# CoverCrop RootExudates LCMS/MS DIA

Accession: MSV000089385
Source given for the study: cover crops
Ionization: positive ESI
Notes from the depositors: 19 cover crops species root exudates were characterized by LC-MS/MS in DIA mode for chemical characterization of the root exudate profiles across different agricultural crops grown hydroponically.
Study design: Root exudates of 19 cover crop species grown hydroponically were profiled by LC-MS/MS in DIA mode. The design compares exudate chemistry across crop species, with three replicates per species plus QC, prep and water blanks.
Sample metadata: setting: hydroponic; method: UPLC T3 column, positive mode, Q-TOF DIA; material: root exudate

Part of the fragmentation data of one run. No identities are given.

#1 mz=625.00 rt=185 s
84.0445,71
100.1122,66
107.0497,89
130.0503,129
212.1288,64
305.1576,999
306.1614,128
319.1369,89
393.2467,42
451.2149,53

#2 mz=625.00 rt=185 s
84.0447,79
100.1124,68
107.0495,83
130.0503,136
212.1287,69
305.1572,999
306.1612,129
319.1363,97
393.2464,43
451.2142,44

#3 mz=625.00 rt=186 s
84.0445,77
100.1123,70
107.0495,85
130.0503,134
212.1284,65
305.1573,999
306.1613,129
319.1361,106
393.2461,44
451.2146,41

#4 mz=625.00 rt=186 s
84.0447,59
100.1124,55
107.0495,85
130.0502,110
212.1282,53
305.1573,999
306.1607,128
319.1364,94
393.2466,43
451.2152,37

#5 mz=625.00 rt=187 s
77.0392,25
107.0494,82
225.0909,31
261.1312,40
305.1572,999
305.3340,34
306.1611,134
319.1364,139
393.2474,55
451.2157,26

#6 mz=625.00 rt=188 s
77.0388,24
107.0494,82
225.0912,32
261.1310,47
305.1576,999
305.3345,34
306.1611,130
319.1366,169
393.2470,57
451.2151,24

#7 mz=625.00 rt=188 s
107.0497,75
225.0910,26
261.1315,45
305.1576,999
305.3344,35
306.1614,137
307.1643,24
319.1366,165
321.1290,24
393.2473,59

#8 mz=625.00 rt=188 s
107.0492,68
225.0910,21
261.1313,28
305.1572,999
305.3339,39
306.1608,145
307.1639,27
319.1363,103
321.1275,22
393.2462,60

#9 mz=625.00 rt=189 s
77.0388,26
89.0600,24
107.0494,130
138.0659,23
305.1577,999
305.3340,44
306.1611,159
307.1637,25
321.1262,24
393.2472,74

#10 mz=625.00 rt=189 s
77.0391,37
107.0493,188
138.0657,27
225.0913,29
305.1573,999
305.3340,36
306.1612,136
307.1642,28
393.2472,107
480.2057,23

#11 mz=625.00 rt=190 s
77.0386,55
107.0495,293
112.1122,38
225.0916,57
305.1573,999
306.1612,127
307.1646,33
393.2472,239
394.2506,44
480.2062,40

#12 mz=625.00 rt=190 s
77.0387,88
107.0495,485
112.1122,79
130.0508,77
225.0913,123
305.1573,999
306.1604,129
393.2470,725
394.2498,142
480.2053,79

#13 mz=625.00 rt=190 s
107.0495,372
112.1124,91
208.0610,89
212.1279,99
225.0915,130
279.0938,88
305.1574,480
393.2473,999
394.2497,201
451.2159,84

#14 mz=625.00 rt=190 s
107.0495,283
112.1120,97
119.0495,88
130.0504,98
208.0603,103
212.1284,119
225.0915,136
305.1570,192
393.2469,999
394.2505,200

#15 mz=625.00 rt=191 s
107.0495,272
112.1126,122
130.0503,147
208.0601,133
212.1286,153
225.0913,198
348.1615,123
393.2470,999
394.2492,191
455.1167,144

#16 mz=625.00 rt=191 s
107.0497,395
112.1123,179
130.0507,230
208.0609,230
212.1283,286
225.0913,342
348.1557,247
393.2468,999
394.2492,174
455.1157,265

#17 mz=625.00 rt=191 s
107.0496,644
112.1121,356
130.0502,368
208.0612,448
212.1283,497
225.0913,671
279.0938,303
348.1542,527
393.2467,999
455.1163,504

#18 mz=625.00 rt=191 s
107.0495,999
112.0395,426
112.1131,533
130.0510,656
208.0612,745
212.1284,845
225.0916,970
348.1541,881
393.2471,934
455.1159,865

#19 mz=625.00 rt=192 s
107.0492,999
112.1125,557
130.0507,687
132.0657,421
208.0609,744
212.1283,783
225.0911,889
348.1575,666
393.2468,532
455.1154,863

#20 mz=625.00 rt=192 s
107.0497,999
112.0399,453
112.1123,669
130.0500,693
208.0605,787
212.1279,956
225.0910,831
348.1600,624
393.2463,438
455.1163,849

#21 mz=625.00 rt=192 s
107.0493,999
112.0393,427
112.1125,747
130.0502,777
132.0659,416
208.0606,839
212.1285,926
225.0916,894
348.1609,561
455.1169,983

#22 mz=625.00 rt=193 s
107.0494,756
112.1122,557
127.0392,398
130.0503,627
208.0609,714
212.1279,812
225.0911,694
275.1469,344
348.1609,366
455.1163,999

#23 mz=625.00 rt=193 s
107.0495,567
112.1123,326
127.0396,410
130.0502,412
152.0626,271
208.0607,496
212.1279,519
225.0912,508
348.1620,249
455.1157,999

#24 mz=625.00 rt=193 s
107.0496,411
127.0392,423
130.0503,290
152.0627,221
208.0606,319
212.1279,320
225.0910,400
363.1638,205
380.2145,219
455.1159,999

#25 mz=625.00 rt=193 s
107.0494,366
127.0399,469
130.0501,212
152.0624,235
208.0610,251
212.1283,260
225.0914,386
380.2155,257
426.2117,202
455.1163,999

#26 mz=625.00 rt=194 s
107.0498,471
127.0401,465
152.0628,284
167.0620,257
212.1282,308
225.0912,461
363.1628,257
380.2155,337
426.2128,279
455.1161,999

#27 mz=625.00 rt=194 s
91.0545,361
107.0495,684
127.0397,446
152.0622,354
167.0619,496
225.0907,615
275.1468,359
363.1621,457
380.2145,440
455.1157,999

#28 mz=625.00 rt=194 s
91.0546,530
107.0495,999
112.0398,655
152.0628,493
167.0620,727
225.0914,790
275.1470,581
363.1632,696
380.2151,501
455.1166,907

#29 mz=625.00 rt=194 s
91.0546,488
107.0495,999
112.0398,858
167.0614,696
213.0912,570
225.0908,720
275.1473,545
348.1630,463
363.1628,673
455.1168,462

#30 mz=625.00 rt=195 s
91.0542,409
107.0494,999
112.0396,914
119.0498,395
167.0618,477
213.0911,628
225.0919,617
275.1466,485
348.1629,459
363.1628,675
